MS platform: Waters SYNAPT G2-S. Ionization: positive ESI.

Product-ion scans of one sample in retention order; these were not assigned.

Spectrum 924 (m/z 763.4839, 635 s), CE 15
strong (>30%): 469.9629 476.2905 476.7764 535.0659 584.8627 681.3915 700.4436 704.7605 711.4620 711.7857 719.0135 722.9669 732.8442 736.7864 737.4603 740.6985 744.1997 745.2385 749.8477 750.8395 751.0751 753.1561 753.7679 755.7332 757.8224 759.0502

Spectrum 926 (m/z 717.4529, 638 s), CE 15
strong (>30%): 717.4426
medium (5-30%): 213.1070 357.9637 431.2667 506.8152 526.5730 562.3353 612.2052 615.3896 624.9112 647.1996 669.9667 674.4077 675.9437 680.2152 683.0273 692.0282 696.0353 697.4431 699.4265 700.0455 700.7823 702.8152 706.4471 709.5989 711.4660 711.6854 717.4630

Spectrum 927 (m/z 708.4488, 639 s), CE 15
strong (>30%): 444.9204 460.1617 469.2788 541.8242 547.6711 563.3563 576.3582 577.8465 603.0267 624.5475 632.0437 636.1479 637.3934 647.6107 657.4020 668.6724 674.6943 680.5345 682.5897 686.9203 687.4361 687.5900 688.4214 689.2780 695.4438 699.2789 699.4113 708.4395

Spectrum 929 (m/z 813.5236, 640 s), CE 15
strong (>30%): 157.1028 359.2235 574.0530 703.4316 720.7000 720.9561 727.2215 747.6711 758.1539 779.7010 784.4687 786.1130 789.3984 792.2463 793.5026 795.9896 797.3809 799.4855 799.8802 799.9075 802.5221 802.8194 805.3635 805.7369 805.9262 807.9860 809.8992 811.7840

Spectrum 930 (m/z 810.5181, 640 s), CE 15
strong (>30%): 184.0732 191.1323 342.7174 443.5320 545.5822 587.7901 682.4321 754.4778 773.4709 775.8839 789.3571 792.7479 793.5042 810.5064 810.5254
medium (5-30%): 524.6576 564.0026 583.8728 626.9949 714.4454 715.8022 723.2231 752.4704 765.6441 769.3453 793.7359 796.7565 808.9088

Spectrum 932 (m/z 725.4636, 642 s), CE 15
strong (>30%): 177.1121 302.3105 437.8583 460.0270 509.3080 518.7149 552.3520 603.0750 651.9145 664.7512 668.0747 671.8475 676.8979 682.2792 688.2516 695.6144 697.2639 697.4246 700.7744 703.4241 704.6069 706.7505 709.4521 712.7737 713.7814 714.6042 714.6399 719.2571

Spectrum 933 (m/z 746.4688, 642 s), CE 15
strong (>30%): 746.4584
medium (5-30%): 387.2318 435.4554 471.2356 569.1412 584.3470 615.0974 667.4078 673.4242 696.9524 700.3363 717.1124 718.9385 719.3013 724.0637 726.2767 728.8781 732.4540 735.2701 738.8047 742.2307 743.6901 744.9688

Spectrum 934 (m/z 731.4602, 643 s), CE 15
strong (>30%): 714.1917 716.3359 731.4588
medium (5-30%): 184.0762 213.7724 472.5363 509.9186 531.0092 533.0786 600.1200 629.8953 639.9123 667.5489 671.4171 706.4590 706.6645 707.5744 709.4462 717.4461 720.8326 721.0484 721.2811 721.4316 721.4480 721.4866

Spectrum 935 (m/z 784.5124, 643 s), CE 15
strong (>30%): 184.0734 623.0568 735.6642 773.8850
medium (5-30%): 449.7796 456.4654 517.3098 518.3123 563.7662 634.4082 668.9589 682.7567 698.0196 741.7941 744.4205 746.6259 753.2593 756.0834 759.6105 763.3016 765.1444 769.8722 770.3075 771.0945 771.6833 772.4800 774.2570 782.6655

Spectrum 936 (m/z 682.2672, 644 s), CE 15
strong (>30%): 493.5016 599.8672 609.1934 649.5348 650.7275 653.5569 663.5346 664.6793 670.8961 671.9890 672.4197 682.2770
medium (5-30%): 244.1677 368.2347 481.4891 517.7855 548.9435 563.3464 575.3661 593.8392 607.3820 622.9047 637.0371 649.3900 657.7725 660.9115 672.7668 680.6235

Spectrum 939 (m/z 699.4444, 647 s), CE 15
strong (>30%): 699.4418
medium (5-30%): 465.9508 486.0517 518.3287 523.8070 528.3360 588.8600 591.3716 592.1476 617.2363 619.3801 654.6584 659.0206 665.9271 668.0880 670.4094 674.2290 677.5925 678.0877 681.5318 682.0466 685.8096 686.9997 693.2184 694.0953 697.6218 697.6398 697.8325

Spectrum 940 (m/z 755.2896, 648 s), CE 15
strong (>30%): 184.0735
medium (5-30%): 86.0970 470.2960 488.3103 589.0086 596.3762 660.3991 669.7250 679.4355 691.4339 709.4443 710.0784 719.1058 726.6588 728.6275 729.3019 729.4406 730.0028 730.3134 731.7734 734.0364 737.7178 739.2223 741.2527 745.0438 745.4648 753.4768 755.2849
